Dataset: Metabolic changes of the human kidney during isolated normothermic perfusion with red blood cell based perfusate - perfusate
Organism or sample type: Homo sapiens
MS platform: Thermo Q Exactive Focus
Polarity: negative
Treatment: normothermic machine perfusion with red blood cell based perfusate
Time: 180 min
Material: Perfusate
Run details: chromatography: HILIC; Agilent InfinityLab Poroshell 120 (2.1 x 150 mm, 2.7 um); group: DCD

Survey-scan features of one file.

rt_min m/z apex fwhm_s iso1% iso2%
12.88 293.926 4.6e4 8 - -
12.89 164.011 5.0e4 28 - -
12.89 116.035 4.1e4 12 - -
12.89 103.003 8.1e4 12 - -
12.89 311.085 4.6e4 4 - -
12.89 146.025 3.2e4 10 - -
12.90 343.820 4.1e4 5 - -
12.90 514.843 3.8e4 4 - -
12.90 145.077 3.3e4 9 - -
12.90 231.023 3.9e4 2 - -
12.91 175.017 2.8e5 2 - -
12.91 147.049 4.7e4 7 - -
12.91 205.974 4.0e4 3 - -
12.91 856.715 3.6e4 3 - -
12.91 140.974 2.4e5 3 - -
12.91 123.021 8.9e4 7 - -
12.91 410.858 6.9e4 16 - -
12.91 658.774 4.9e4 3 - -
12.91 304.078 4.0e4 4 - -
12.91 281.248 4.0e4 13 - -
12.91 149.108 3.9e4 3 - -
12.91 169.011 3.4e4 7 - -
12.92 174.896 1.7e5 3 - -
12.92 117.928 9.8e4 5 - -
12.92 135.030 3.2e4 2 - -
12.92 210.088 2.9e4 4 - -
12.92 196.866 5.7e4 2 - -
12.92 178.963 4.6e4 11 - -
12.93 159.077 1.1e5 22 - -
12.93 305.875 6.7e4 12 - -
12.93 346.918 3.0e4 11 - -
12.93 111.000 6.1e4 14 - -
12.93 174.040 3.8e4 10 - -
12.94 133.014 1.7e5 14 - -
12.94 84.990 8.5e4 8 - -
12.94 160.061 3.3e4 4 - -
12.95 187.072 3.8e4 4 - -
12.95 161.071 3.7e4 14 - -
12.95 79.957 3.2e4 5 - -
12.95 186.077 9.0e4 17 - -
12.95 392.042 7.6e4 13 - -
12.95 157.994 6.5e4 11 - -
12.95 132.030 4.7e4 11 - -
12.95 159.030 3.8e4 1 - -
12.95 148.033 3.5e4 4 - -
12.95 161.108 3.5e4 26 - -
12.95 256.905 3.2e4 4 76 -
12.96 134.973 1.3e5 32 - -
12.96 162.041 1.0e5 6 - -
12.96 176.064 8.3e4 10 - -
12.96 344.319 5.1e4 5 42 -
12.96 175.005 3.6e4 4 - -
12.96 570.848 1.5e5 31 - -
12.96 239.016 1.4e5 5 - -
12.96 123.021 9.2e4 4 - -
12.96 189.077 8.9e4 10 - -
12.96 75.009 3.3e4 6 - -
12.96 151.061 2.8e4 4 - -
12.97 174.893 2.3e5 4 - -
12.97 141.060 2.3e5 3 - -
12.97 229.119 9.6e4 12 - -
12.97 235.953 6.2e4 6 - -
12.97 115.003 4.5e4 23 - -
12.97 153.991 3.2e4 22 - -
12.97 151.040 3.2e4 3 - -
12.97 474.046 2.9e4 4 - -
12.97 205.071 5.8e4 11 - -
12.97 232.915 5.6e4 7 - -
12.97 214.910 3.8e4 39 - -
12.98 161.045 2.7e5 14 - -
12.98 157.050 1.3e5 27 - -
12.98 171.066 3.3e4 5 - -
12.98 272.883 2.9e4 5 - -
12.98 115.007 2.7e5 16 - -
12.98 247.990 1.8e5 4 - -
12.98 357.103 1.7e5 12 21 -
12.98 177.040 1.7e5 14 - -
12.98 191.055 9.1e4 8 - -
12.98 158.046 7.9e4 13 - -
12.98 290.088 3.7e4 5 - -
12.98 189.040 3.6e4 3 - -
12.98 185.154 3.2e4 3 - -
12.98 119.061 3.1e4 9 - -
12.98 140.009 2.9e4 8 - -
12.99 140.973 2.6e5 3 - -
12.99 466.013 1.4e5 23 - -
12.99 163.024 1.2e5 10 - -
12.99 221.066 3.1e4 6 - -
13.00 141.060 1.7e5 2 - -
13.00 145.050 4.3e4 9 - -
13.00 201.122 3.4e4 2 - -
13.00 306.876 3.3e4 8 - -
13.01 117.019 1.0e5 26 - -
13.01 172.088 3.5e4 5 - -
13.01 123.021 9.0e4 2 - -
13.01 156.895 4.2e4 2 - -
13.02 343.994 6.2e4 9 - -
13.02 111.020 4.8e4 33 - -
13.02 605.955 3.6e4 22 - -
13.02 192.911 3.4e4 14 - -
